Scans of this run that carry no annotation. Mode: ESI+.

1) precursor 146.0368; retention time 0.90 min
M/Z | I(rel)
146.0368 | 100
91.0252 | 25
117.0316 | 18
118.0382 | 18
128.0239 | 8
104.0218 | 6
144.0567 | 6
77.0072 | 6
105.0170 | 5
143.0490 | 5
92.0285 | 4
84.0151 | 4
84.0514 | 3
115.0273 | 2
95.0216 | 2
90.0173 | 2
129.0215 | 2
65.0071 | 2

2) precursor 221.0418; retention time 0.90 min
M/Z | I(rel)
186.0700 | 100
185.0625 | 85
108.0407 | 74
221.0420 | 23
107.0331 | 22
187.0718 | 11
169.0421 | 9
159.0575 | 5
170.0506 | 5
109.0443 | 5
120.0546 | 5
133.0504 | 4
174.0436 | 3
81.0267 | 3
158.0482 | 3
136.0388 | 2
130.0387 | 2
135.0670 | 2

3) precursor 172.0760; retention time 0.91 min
M/Z | I(rel)
112.0491 | 100
115.0280 | 72
94.0370 | 42
86.0667 | 31
170.0392 | 26
84.0516 | 23
114.0636 | 20
130.0401 | 16
142.0402 | 13
95.0202 | 11
70.0327 | 10
111.9592 | 10
113.0511 | 9
67.0211 | 9
126.9756 | 9
116.0296 | 9
121.9944 | 9
123.9956 | 8

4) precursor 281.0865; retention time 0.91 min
M/Z | I(rel)
136.0377 | 100
162.0196 | 50
120.0553 | 11
119.0097 | 7
137.0389 | 7
163.0206 | 4
193.1141 | 3
223.0894 | 3
166.0652 | 3
175.0656 | 2
177.0817 | 2
135.0681 | 2
132.0541 | 2
175.1004 | 2
109.0479 | 2
121.0583 | 2
238.1384 | 2
110.0445 | 2

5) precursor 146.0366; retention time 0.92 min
M/Z | I(rel)
146.0369 | 100
91.0246 | 25
117.0307 | 22
118.0385 | 21
128.0238 | 11
104.0219 | 7
77.0074 | 7
144.0563 | 6
105.0164 | 6
143.0495 | 5
115.0278 | 4
84.0139 | 3
95.0187 | 3
129.0232 | 2
89.0091 | 2
92.0276 | 1
116.0359 | 1
119.0445 | 1

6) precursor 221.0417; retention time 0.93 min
M/Z | I(rel)
186.0699 | 100
185.0619 | 74
108.0409 | 71
221.0419 | 23
107.0329 | 19
187.0732 | 9
170.0498 | 7
159.0574 | 6
169.0416 | 6
174.0452 | 5
109.0451 | 4
120.0548 | 4
158.0470 | 3
135.0677 | 3
78.9980 | 3
130.0399 | 3
160.0636 | 2
136.0387 | 2

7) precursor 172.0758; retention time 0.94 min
M/Z | I(rel)
112.0484 | 100
115.0279 | 60
94.0376 | 30
114.0645 | 30
86.0659 | 28
95.0198 | 23
71.0159 | 23
170.0398 | 21
84.0501 | 18
111.9592 | 17
131.9787 | 17
142.0406 | 17
154.9781 | 12
153.9725 | 11
154.9575 | 10
121.9979 | 9
122.0445 | 8
129.9718 | 8

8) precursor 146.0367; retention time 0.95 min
M/Z | I(rel)
146.0362 | 100
91.0245 | 23
117.0305 | 17
118.0388 | 16
144.0563 | 9
128.0246 | 9
104.0217 | 8
77.0074 | 7
105.0167 | 6
143.0476 | 3
129.0211 | 2
115.0277 | 2
84.0145 | 2
95.0229 | 2
119.0426 | 2
65.0049 | 2
123.9905 | 2
94.0376 | 1

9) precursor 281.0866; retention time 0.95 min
M/Z | I(rel)
136.0373 | 100
162.0190 | 52
120.0550 | 11
119.0096 | 8
137.0404 | 6
163.0215 | 3
137.0222 | 2
175.1015 | 2
175.0650 | 2
223.0909 | 2
238.1383 | 2
193.1146 | 2
121.0579 | 2
84.0506 | 1
132.0538 | 1
166.0638 | 1
158.0709 | 1
126.0294 | 1

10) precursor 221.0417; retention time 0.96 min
M/Z | I(rel)
186.0698 | 100
185.0623 | 83
108.0408 | 73
221.0415 | 28
107.0330 | 22
187.0727 | 9
169.0432 | 9
159.0557 | 9
170.0494 | 6
158.0475 | 4
109.0432 | 4
135.0674 | 3
120.0540 | 3
160.0633 | 3
81.0263 | 3
161.0846 | 3
80.0192 | 2
173.0851 | 2

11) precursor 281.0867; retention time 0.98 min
M/Z | I(rel)
136.0375 | 100
162.0194 | 53
120.0544 | 11
119.0093 | 8
137.0403 | 7
163.0220 | 4
84.0501 | 3
166.0662 | 3
70.0328 | 2
193.1140 | 2
158.0708 | 1
146.0354 | 1
223.0943 | 1
132.0569 | 1
121.0567 | 1
91.0226 | 1
110.0437 | 1
144.0557 | 1

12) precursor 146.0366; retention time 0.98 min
M/Z | I(rel)
146.0368 | 100
91.0245 | 20
117.0312 | 17
118.0387 | 17
128.0244 | 9
104.0215 | 9
77.0072 | 8
144.0566 | 4
95.0205 | 3
119.0429 | 3
105.0168 | 3
129.0196 | 2
143.0482 | 2
116.0344 | 2
90.0177 | 2
84.0130 | 2
84.0496 | 2
123.9928 | 1

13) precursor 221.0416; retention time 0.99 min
M/Z | I(rel)
186.0699 | 100
185.0625 | 85
108.0407 | 62
221.0415 | 22
107.0331 | 21
187.0726 | 8
170.0494 | 7
159.0567 | 7
169.0405 | 6
120.0545 | 5
161.0850 | 4
160.0665 | 3
109.0443 | 3
184.0529 | 3
134.0486 | 3
158.0471 | 2
80.0183 | 2
168.0330 | 2

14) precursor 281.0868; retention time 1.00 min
M/Z | I(rel)
136.0373 | 100
162.0190 | 53
120.0545 | 12
119.0096 | 7
137.0386 | 5
163.0224 | 3
166.0645 | 3
91.0249 | 1
193.1143 | 1
177.0792 | 1
118.0063 | 1
112.0581 | 1
121.0579 | 1
84.0515 | 1
132.0571 | 1
160.0526 | 1
110.0393 | 1
149.0844 | 1

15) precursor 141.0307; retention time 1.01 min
M/Z | I(rel)
126.0057 | 100
141.0309 | 16
96.9999 | 10
70.9803 | 8
98.0053 | 7
127.0080 | 6
115.0275 | 5
81.0020 | 5
84.0506 | 2
95.0311 | 2
94.0355 | 2
68.9659 | 1
97.0458 | 1
125.9745 | 1
139.0621 | 1
117.0371 | 1

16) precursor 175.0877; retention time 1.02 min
M/Z | I(rel)
86.0670 | 100
130.0406 | 83
133.0388 | 56
114.0633 | 29
158.0381 | 24
134.0441 | 22
129.0321 | 16
69.0366 | 11
91.0235 | 10
128.9753 | 9
154.9790 | 9
128.0239 | 9
131.0451 | 8
121.9944 | 7
146.0718 | 7
77.0075 | 7
70.0335 | 7
173.0873 | 7

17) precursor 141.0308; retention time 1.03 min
M/Z | I(rel)
126.0056 | 100
141.0316 | 21
127.0091 | 13
97.0001 | 8
70.9808 | 7
98.0066 | 5
89.0080 | 3
68.9646 | 2
95.0312 | 2
115.0300 | 2
125.0424 | 2
96.0517 | 1
80.0192 | 1
128.0125 | 1
107.0324 | 1

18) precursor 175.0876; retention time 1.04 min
M/Z | I(rel)
86.0668 | 100
130.0403 | 73
133.0389 | 53
128.0253 | 20
114.0646 | 20
129.0334 | 19
70.0335 | 18
134.0450 | 17
158.0378 | 13
146.0370 | 12
103.9802 | 9
69.0366 | 9
118.9599 | 9
118.0376 | 9
131.0372 | 9
114.0286 | 7
121.9927 | 7
105.0199 | 7

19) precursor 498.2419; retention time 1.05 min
M/Z | I(rel)
414.1956 | 100
229.1376 | 99
116.0441 | 78
126.0663 | 63
444.2059 | 52
244.0827 | 32
228.0843 | 25
267.1202 | 24
84.0518 | 21
86.0670 | 20
426.1950 | 19
274.0949 | 18
268.1497 | 17
259.1022 | 17
189.1035 | 17
415.1967 | 17
212.0904 | 15
198.0721 | 14

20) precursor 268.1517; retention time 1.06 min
M/Z | I(rel)
209.1107 | 100
125.0455 | 47
211.1265 | 30
183.1294 | 25
226.1382 | 19
181.1138 | 10
154.0512 | 9
210.1136 | 9
98.0312 | 9
268.1516 | 5
153.0440 | 5
166.1020 | 5
84.0502 | 4
141.0794 | 4
112.0506 | 3
138.1040 | 3
126.0649 | 3
126.0482 | 3

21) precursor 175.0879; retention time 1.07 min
M/Z | I(rel)
86.0667 | 100
130.0405 | 69
114.0643 | 37
133.0392 | 37
158.0376 | 19
126.9802 | 15
79.0240 | 12
128.0249 | 11
121.9945 | 10
129.0318 | 10
131.0402 | 10
149.9920 | 10
129.0773 | 10
132.0517 | 9
69.0377 | 8
134.0435 | 7
112.0496 | 7
87.0690 | 7

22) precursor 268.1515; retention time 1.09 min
M/Z | I(rel)
209.1106 | 100
125.0452 | 55
211.1261 | 23
183.1288 | 19
226.1386 | 16
181.1135 | 15
84.0506 | 11
154.0511 | 11
210.1143 | 10
98.0312 | 9
153.0423 | 6
268.1507 | 6
112.0492 | 5
126.0655 | 4
141.0782 | 4
126.0493 | 4
120.0541 | 4
166.1012 | 4

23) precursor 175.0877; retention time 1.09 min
M/Z | I(rel)
86.0664 | 100
114.0643 | 54
130.0400 | 47
133.0394 | 43
69.0372 | 25
121.9922 | 11
134.0417 | 10
126.9788 | 10
173.0844 | 8
147.0668 | 8
131.0402 | 8
103.0266 | 8
112.0490 | 7
158.0379 | 7
128.0263 | 6
146.0381 | 6
129.0316 | 6
87.0692 | 6

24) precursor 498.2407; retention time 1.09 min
M/Z | I(rel)
414.1956 | 100
229.1381 | 98
116.0443 | 97
126.0664 | 86
444.2090 | 57
244.0814 | 37
228.0844 | 33
84.0500 | 29
268.1501 | 28
415.1968 | 24
274.0919 | 20
267.1191 | 19
198.0719 | 19
86.0663 | 18
221.1125 | 16
259.1003 | 15
346.1664 | 15
212.0870 | 15

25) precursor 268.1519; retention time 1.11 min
M/Z | I(rel)
209.1105 | 100
125.0456 | 51
226.1381 | 19
211.1265 | 15
181.1145 | 13
183.1286 | 12
154.0514 | 10
210.1144 | 9
84.0507 | 6
153.0431 | 5
268.1495 | 4
70.0326 | 4
98.0314 | 4
126.0512 | 4
112.0492 | 3
120.0549 | 3
191.0983 | 3
227.1414 | 2

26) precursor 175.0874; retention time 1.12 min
M/Z | I(rel)
114.0646 | 100
86.0671 | 83
130.0417 | 44
133.0374 | 42
158.0379 | 27
69.0384 | 12
134.0442 | 10
96.0514 | 8
129.0756 | 8
103.9808 | 7
115.0672 | 7
77.0075 | 6
146.0372 | 6
131.0371 | 5
126.9781 | 5
87.0700 | 5
84.0497 | 5
147.0695 | 4

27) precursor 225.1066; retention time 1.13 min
M/Z | I(rel)
161.0852 | 100
134.0718 | 32
207.0950 | 26
186.0703 | 14
162.0898 | 13
185.0623 | 10
107.0327 | 9
116.0458 | 7
108.0401 | 7
164.0486 | 6
70.0325 | 6
120.0537 | 5
84.0497 | 5
86.0660 | 4
210.0590 | 4
137.0830 | 4
177.0872 | 4
179.0978 | 4

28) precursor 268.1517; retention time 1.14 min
M/Z | I(rel)
209.1106 | 100
125.0456 | 53
226.1383 | 20
181.1132 | 14
210.1128 | 12
154.0506 | 11
211.1265 | 9
183.1290 | 9
153.0439 | 6
268.1516 | 5
84.0509 | 4
98.0315 | 4
112.0478 | 4
161.0849 | 3
126.0486 | 3
70.0332 | 3
126.0643 | 3
227.1420 | 2

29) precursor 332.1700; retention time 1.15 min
M/Z | I(rel)
128.0822 | 100
86.0665 | 38
112.0493 | 36
102.0267 | 31
217.1016 | 29
187.0654 | 24
84.0511 | 23
187.0880 | 23
132.0768 | 22
108.0167 | 20
173.0707 | 20
168.0436 | 20
70.0328 | 20
155.0591 | 16
120.0411 | 16
185.1087 | 15
116.0439 | 15
171.0705 | 14

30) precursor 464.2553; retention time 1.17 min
M/Z | I(rel)
380.2096 | 100
126.0660 | 69
210.0945 | 39
410.2209 | 37
84.0507 | 28
334.2020 | 25
381.2130 | 22
240.1080 | 17
164.0850 | 16
241.1393 | 14
221.1119 | 14
312.1804 | 10
302.1945 | 10
392.2097 | 9
290.1341 | 9
411.2240 | 9
211.0959 | 8
256.1871 | 6

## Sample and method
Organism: Amycolatopsis sp. AA4
Acquired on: impact HD
Run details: strain: AA4; time: 4 days; genome: CP024894; extract: 50% methanol in water; method: C18 reversed phase, positive ESI, Q-TOF (impact HD); medium: ISP2 agar
Study: Amycolatopsis sp AA4 - small dataset
